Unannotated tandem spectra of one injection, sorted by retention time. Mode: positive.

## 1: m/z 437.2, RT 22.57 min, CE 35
m/z	int
255.2	56
256.2	95
257.2	100
258.2	32
259.3	8
261.2	8
345.6	5
346.2	17
359.4	5
360.2	28
363.1	5
363.9	10
381.3	7
391.1	30
392.2	52
393.3	6
401.5	8
402.3	44
404.4	5
414.5	5
419.3	32
428.5	5

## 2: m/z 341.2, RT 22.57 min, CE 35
m/z	int
127.2	12
128.1	29
129.1	26
130.1	20
131.2	7
156.2	9
157.1	10
158.1	6
174.1	17
175.2	34
176.1	19
193.1	7
288.2	6
296.3	7
297.3	21
306.2	14
310.5	6
312.4	5
323.4	20
324.2	100
325.2	7
333.1	16

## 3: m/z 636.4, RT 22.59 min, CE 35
m/z	int
304.2	25
305.0	27
318.0	18
319.0	20
330.2	41
331.0	49
332.0	48
347.2	26
348.2	75
349.1	91
350.0	100
351.0	39
457.4	18
458.4	20
466.9	18
467.9	22
483.8	37
484.9	80
485.9	62
487.0	23
591.4	19
620.3	27

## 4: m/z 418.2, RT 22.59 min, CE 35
m/z	int
239.1	16
289.0	10
292.2	9
309.2	6
326.4	9
327.4	23
328.2	7
337.3	23
355.3	57
363.8	7
372.2	18
373.2	47
374.4	22
382.2	15
383.1	33
385.2	8
386.2	9
399.5	20
400.3	100
401.1	38
408.7	12
409.4	7

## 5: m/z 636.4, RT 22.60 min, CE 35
m/z	int
267.9	18
269.1	18
303.2	15
304.1	14
304.9	17
330.0	43
331.0	62
331.9	47
348.0	72
349.0	100
350.0	82
351.1	19
456.4	16
457.4	27
461.3	22
467.0	18
483.9	34
484.8	56
485.9	39
591.5	18
592.4	17
619.2	67

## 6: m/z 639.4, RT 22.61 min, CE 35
m/z	int
283.1	15
305.0	32
319.2	18
320.2	17
331.1	44
332.0	74
332.9	37
349.2	81
350.0	100
351.1	76
457.4	36
458.3	58
459.3	67
460.4	23
468.1	18
469.1	21
485.6	57
486.7	56
488.0	18
603.3	17
607.4	19
621.2	44

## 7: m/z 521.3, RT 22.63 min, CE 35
m/z	int
200.3	12
201.2	23
202.2	20
203.2	10
217.3	14
218.1	31
219.1	86
220.2	67
221.2	31
355.1	11
356.1	8
385.1	58
386.1	100
387.1	69
388.1	18
476.6	9
477.4	8
478.3	13
490.2	8
491.3	10
504.2	30
505.3	21

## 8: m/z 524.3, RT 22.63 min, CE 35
m/z	int
201.3	22
202.1	23
203.2	31
219.1	55
220.2	89
221.2	78
222.2	24
335.1	18
356.2	14
386.3	48
387.1	100
388.0	58
389.1	16
461.3	23
478.7	21
479.3	54
480.3	23
491.2	41
492.3	52
505.4	26
506.3	75
514.9	22

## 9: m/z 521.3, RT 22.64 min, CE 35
m/z	int
199.6	14
201.3	50
202.2	25
217.2	25
218.1	78
219.1	87
220.1	70
221.2	29
384.1	17
385.0	85
386.0	75
387.1	51
401.3	14
458.7	16
477.3	58
478.4	15
489.4	57
490.3	49
503.4	58
504.3	100
505.7	15
513.0	29

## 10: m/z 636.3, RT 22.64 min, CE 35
m/z	int
304.1	22
305.2	36
319.1	29
330.0	30
330.9	58
332.0	67
333.1	34
347.8	28
348.9	99
350.0	100
351.1	32
457.3	42
458.2	32
467.9	19
484.2	23
484.9	45
485.9	71
487.0	18
605.5	19
606.3	18
620.4	58
621.6	22

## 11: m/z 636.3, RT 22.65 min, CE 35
m/z	int
305.1	25
318.1	24
329.9	59
331.0	80
332.1	38
333.1	23
348.1	94
349.0	100
349.9	98
456.5	23
461.3	27
466.9	22
483.8	40
485.0	69
486.0	32
575.2	27
576.4	28
591.2	27
604.4	31
605.4	36
619.3	89
627.9	31

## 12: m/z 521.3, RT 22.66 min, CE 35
m/z	int
200.1	15
201.2	26
202.2	22
203.3	8
217.1	11
218.2	49
219.1	70
220.1	73
221.1	27
222.2	6
337.4	5
355.1	7
356.1	8
368.1	5
384.9	50
386.0	100
387.1	66
388.1	14
490.2	6
491.2	5
504.2	13
505.2	9

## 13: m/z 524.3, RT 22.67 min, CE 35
m/z	int
201.2	16
202.2	30
203.2	20
218.3	10
219.3	60
220.1	100
221.1	76
222.2	15
333.4	10
339.3	13
386.3	29
387.1	74
388.0	63
389.0	19
393.4	13
478.6	16
479.3	30
480.3	10
491.3	40
492.2	29
505.3	29
506.2	32

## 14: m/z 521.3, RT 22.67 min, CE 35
m/z	int
175.2	16
200.1	23
201.2	36
202.2	21
217.3	30
218.2	40
219.1	62
220.1	39
221.2	14
354.6	13
384.9	75
386.1	83
387.2	26
459.3	35
460.4	13
461.3	17
477.3	40
489.4	62
490.3	36
503.4	16
504.4	100
505.4	19

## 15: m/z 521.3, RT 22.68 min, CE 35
m/z	int
199.2	17
217.0	54
218.1	37
219.1	57
220.3	39
324.3	18
338.3	18
353.3	64
354.4	21
374.4	17
384.2	29
385.2	37
386.2	30
416.9	22
458.3	44
476.1	78
477.3	37
488.1	84
489.3	74
502.8	83
503.5	100
504.2	26

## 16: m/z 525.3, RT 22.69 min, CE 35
m/z	int
202.1	39
203.2	41
204.2	18
219.1	20
220.2	86
221.1	85
222.1	40
333.2	43
335.1	31
339.2	23
340.3	30
357.2	15
386.9	28
388.0	100
389.0	57
393.3	54
480.3	66
481.4	20
492.2	62
493.1	58
506.3	32
507.3	67

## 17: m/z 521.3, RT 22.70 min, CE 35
m/z	int
199.2	5
200.2	12
201.2	25
202.2	25
203.3	11
217.0	11
218.2	45
219.1	76
220.1	63
221.1	24
355.0	9
356.1	7
384.2	6
385.1	50
386.0	100
387.0	67
388.0	21
478.4	5
490.3	6
503.6	6
504.3	15
505.2	10

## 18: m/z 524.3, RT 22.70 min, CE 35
m/z	int
201.1	20
202.2	40
203.1	27
218.9	50
220.1	100
221.1	58
222.3	13
339.3	11
356.1	9
357.3	10
386.3	10
387.0	93
388.0	67
389.0	22
393.3	13
479.3	25
480.4	10
491.2	33
492.2	38
505.5	17
506.3	31
515.1	10

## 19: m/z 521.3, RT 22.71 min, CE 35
m/z	int
200.3	18
201.3	37
202.2	19
217.0	19
218.1	73
219.1	85
220.1	66
221.2	17
353.1	19
354.2	47
355.2	31
384.5	34
385.1	76
386.0	99
386.9	27
459.3	37
476.2	20
477.3	65
489.4	62
490.2	69
503.6	41
504.3	100

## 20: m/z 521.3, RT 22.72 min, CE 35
m/z	int
200.1	15
201.2	33
218.2	40
219.2	48
220.2	19
352.3	44
353.3	100
354.3	40
383.1	15
384.0	27
385.1	55
386.2	32
458.3	32
475.2	15
476.1	36
477.3	33
488.2	45
489.2	69
502.3	36
503.2	85
511.7	17
512.6	16

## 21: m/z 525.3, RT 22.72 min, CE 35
m/z	int
202.2	21
203.2	26
220.1	65
221.1	66
222.2	23
335.2	26
339.3	21
358.1	21
387.1	34
388.1	68
389.2	34
393.3	34
462.1	21
479.4	36
480.2	53
481.3	18
491.3	29
492.3	86
493.4	100
506.3	32
507.3	66
516.1	18

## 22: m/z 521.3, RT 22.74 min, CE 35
m/z	int
200.2	17
201.2	26
202.2	26
217.1	12
218.1	50
219.2	89
220.1	66
221.1	29
354.4	10
355.2	10
356.0	8
384.4	9
385.3	59
386.1	100
387.0	73
388.0	20
478.3	10
490.3	14
491.3	11
504.3	20
505.3	10
506.2	9

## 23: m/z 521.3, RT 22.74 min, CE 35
m/z	int
200.4	17
201.3	23
218.2	61
219.2	53
220.2	47
221.0	14
353.2	77
354.3	62
355.3	14
383.8	14
384.6	16
385.2	57
386.1	70
387.1	17
459.1	12
475.9	18
477.3	39
489.0	55
490.3	79
503.2	30
504.3	100
505.5	21

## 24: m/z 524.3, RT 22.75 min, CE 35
m/z	int
201.2	25
202.1	41
203.2	21
219.2	55
220.2	99
221.1	60
338.2	23
356.2	30
386.2	44
387.1	80
388.1	72
393.3	25
461.2	21
478.5	20
479.3	63
491.3	77
492.4	100
505.3	36
506.3	99
507.4	20
514.7	26
515.5	40

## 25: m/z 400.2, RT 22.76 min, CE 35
m/z	int
147.0	5
237.1	4
238.2	8
256.0	13
312.3	2
313.3	4
339.2	8
340.3	2
346.0	3
347.6	3
348.2	3
356.3	3
357.3	6
365.4	6
366.3	12
369.5	10
370.4	4
373.5	3
383.0	24
384.0	100
385.3	10
392.8	11

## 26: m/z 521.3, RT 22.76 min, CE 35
m/z	int
199.3	10
200.1	10
201.1	15
217.1	23
218.1	37
219.2	36
352.2	27
353.2	100
354.2	54
383.8	30
384.9	45
386.0	21
387.1	12
464.7	10
467.4	10
476.3	31
488.3	32
489.4	54
502.7	25
503.3	65
504.5	14
511.9	21

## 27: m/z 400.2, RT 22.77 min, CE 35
m/z	int
129.1	6
147.0	13
236.5	3
237.1	10
238.1	9
254.9	17
256.1	13
338.3	2
339.2	3
347.0	5
348.1	4
365.0	10
366.1	5
383.0	100
384.1	48

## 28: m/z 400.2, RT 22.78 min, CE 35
m/z	int
129.1	3
147.0	6
236.0	4
237.1	13
254.1	3
255.1	14
329.4	3
338.4	4
347.2	5
355.4	6
356.3	3
364.3	3
365.1	13
368.2	4
369.3	4
372.5	3
381.5	9
382.4	47
383.1	100
384.1	5
385.0	5
391.6	11

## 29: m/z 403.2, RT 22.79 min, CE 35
m/z	int
129.0	4
147.1	5
211.3	4
238.4	8
239.2	13
256.5	5
257.2	16
322.2	4
340.2	9
341.2	7
357.5	9
358.4	5
366.9	11
370.2	8
371.2	14
374.4	6
384.4	62
385.1	100
386.0	6
387.2	5
393.6	5
394.2	5

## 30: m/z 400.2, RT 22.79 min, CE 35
m/z	int
129.1	6
147.0	6
218.2	3
232.3	3
235.9	20
253.9	21
337.2	4
338.2	3
346.2	8
353.2	3
354.2	3
355.2	5
356.3	3
363.4	4
364.1	14
367.3	5
368.2	4
370.8	3
381.4	32
382.1	100
383.5	3
390.7	6

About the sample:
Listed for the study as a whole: Medicago truncatula, blank sample
Instrument: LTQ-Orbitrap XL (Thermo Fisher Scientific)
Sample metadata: treatment: 13C-labeled; cultivar: Jemalong A17; organism: Medicago truncatula; tissue: shoot
Dataset: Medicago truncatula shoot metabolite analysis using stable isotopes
